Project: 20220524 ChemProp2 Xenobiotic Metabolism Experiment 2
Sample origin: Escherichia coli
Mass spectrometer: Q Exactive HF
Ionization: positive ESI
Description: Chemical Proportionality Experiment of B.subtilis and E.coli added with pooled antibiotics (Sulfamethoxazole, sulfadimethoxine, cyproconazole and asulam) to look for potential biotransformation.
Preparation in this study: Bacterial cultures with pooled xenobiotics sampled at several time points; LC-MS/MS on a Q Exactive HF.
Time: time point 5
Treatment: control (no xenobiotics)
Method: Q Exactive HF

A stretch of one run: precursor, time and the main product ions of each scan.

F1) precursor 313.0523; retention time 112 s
303.068 <1000>
285.058 <678>
273.075 <201>
268.827 <47>
267.048 <51>
255.065 <686>
240.744 <54>
237.054 <114>
220.257 <200>
84.960 <186>

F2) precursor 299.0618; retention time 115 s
299.061 <1000>
289.086 <67>
287.081 <277>
283.030 <273>
269.072 <100>
266.999 <106>
241.077 <173>
220.157 <329>
188.050 <80>
141.965 <68>

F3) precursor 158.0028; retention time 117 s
148.018 <32>
125.003 <1000>
113.060 <30>
106.992 <216>
97.008 <358>
78.998 <88>
72.081 <49>

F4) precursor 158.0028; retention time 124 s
148.018 <34>
125.003 <1000>
113.060 <43>
106.992 <235>
97.008 <351>
78.998 <90>
72.081 <50>

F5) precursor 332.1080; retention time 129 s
309.092 <937>
291.081 <217>
263.087 <93>
253.030 <1000>
251.013 <158>
235.019 <380>
219.992 <235>
196.008 <92>
168.013 <170>
137.071 <550>

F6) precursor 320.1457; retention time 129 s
320.145 <74>
315.140 <522>
297.166 <81>
297.129 <1000>
287.144 <387>
279.119 <112>
269.134 <197>
251.124 <116>
224.817 <79>
193.133 <226>

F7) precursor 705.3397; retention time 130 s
513.216 <169>
477.237 <245>
339.100 <124>
321.088 <1000>
303.122 <566>
303.080 <138>
285.112 <617>
285.076 <84>
224.840 <73>
74.931 <116>

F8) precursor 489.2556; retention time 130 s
479.271 <84>
320.145 <42>
315.140 <558>
297.129 <1000>
287.144 <260>
279.121 <104>
269.134 <118>
251.124 <91>
224.826 <47>
193.133 <197>

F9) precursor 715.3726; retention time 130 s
505.228 <41>
336.121 <50>
331.117 <441>
313.106 <1000>
303.123 <181>
295.096 <92>
285.112 <198>
267.103 <44>
102.970 <51>
84.960 <351>

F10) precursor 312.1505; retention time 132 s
312.149 <114>
289.170 <63>
289.134 <1000>
286.090 <72>
271.124 <161>
243.127 <113>
224.824 <63>
160.055 <314>
158.039 <78>
70.065 <91>

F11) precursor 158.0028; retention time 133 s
125.003 <1000>
113.060 <48>
106.992 <229>
97.008 <352>
78.998 <87>
72.081 <46>

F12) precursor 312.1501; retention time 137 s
312.148 <132>
289.134 <1000>
287.118 <89>
286.093 <77>
271.123 <163>
269.108 <217>
253.112 <90>
243.127 <67>
167.081 <252>
160.054 <165>

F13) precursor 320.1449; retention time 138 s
320.145 <57>
315.140 <604>
297.129 <1000>
287.145 <470>
279.119 <113>
269.134 <278>
251.124 <133>
193.134 <307>
97.899 <50>
74.097 <53>

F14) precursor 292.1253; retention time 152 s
292.125 <356>
268.269 <33>
224.822 <92>
194.799 <32>
125.015 <202>
74.097 <49>
70.041 <1000>

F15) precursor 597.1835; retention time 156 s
569.188 <119>
371.072 <49>
353.060 <146>
343.077 <1000>

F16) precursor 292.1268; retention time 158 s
292.125 <568>
220.982 <38>
178.083 <53>
125.015 <218>
121.065 <41>
92.084 <41>
70.041 <1000>
69.987 <36>

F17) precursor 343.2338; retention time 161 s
219.223 <404>
196.004 <55>
74.097 <1000>
57.070 <131>

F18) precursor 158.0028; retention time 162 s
125.003 <1000>
113.060 <45>
106.992 <246>
97.008 <368>
78.997 <90>
72.081 <38>

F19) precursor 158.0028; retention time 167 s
148.019 <32>
125.003 <1000>
113.060 <43>
106.992 <207>
97.008 <365>
78.998 <82>
72.081 <47>

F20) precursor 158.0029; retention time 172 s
148.019 <36>
125.003 <1000>
113.060 <42>
106.992 <220>
97.008 <374>
78.998 <98>
72.081 <48>

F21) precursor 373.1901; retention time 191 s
218.996 <404>
203.187 <55>
188.074 <296>
160.079 <1000>
112.871 <62>
86.097 <260>
73.925 <50>

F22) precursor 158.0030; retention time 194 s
148.018 <40>
125.003 <1000>
113.060 <43>
106.992 <223>
97.008 <351>
78.998 <84>
72.081 <41>

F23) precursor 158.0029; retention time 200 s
148.019 <31>
125.003 <1000>
113.060 <44>
106.992 <211>
97.008 <357>
78.998 <83>
72.081 <44>

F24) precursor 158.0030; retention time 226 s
148.019 <39>
125.003 <1000>
113.060 <43>
106.992 <206>
97.008 <337>
78.998 <86>
72.081 <41>

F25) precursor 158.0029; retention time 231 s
148.018 <33>
125.003 <1000>
113.060 <49>
106.992 <229>
97.008 <366>
78.998 <84>
72.081 <50>

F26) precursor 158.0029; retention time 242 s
148.019 <38>
125.003 <1000>
113.060 <46>
106.992 <229>
97.008 <337>
78.998 <86>
72.081 <52>

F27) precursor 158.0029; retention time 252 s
148.018 <44>
125.003 <1000>
113.060 <53>
106.992 <233>
97.008 <384>
78.997 <95>
72.081 <44>

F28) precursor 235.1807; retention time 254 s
235.182 <1000>
228.186 <36>
225.767 <32>
224.807 <96>
193.134 <133>
192.126 <230>
179.106 <141>
153.118 <45>
141.967 <33>
57.071 <122>

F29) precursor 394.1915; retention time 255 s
303.321 <56>
298.104 <58>
273.101 <138>
245.107 <1000>
228.142 <54>
224.811 <111>
191.950 <57>
164.904 <58>
105.960 <54>

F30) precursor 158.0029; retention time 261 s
148.018 <43>
125.003 <1000>
113.060 <46>
106.992 <225>
102.092 <201>
97.008 <374>
78.998 <90>
72.081 <53>
57.071 <71>
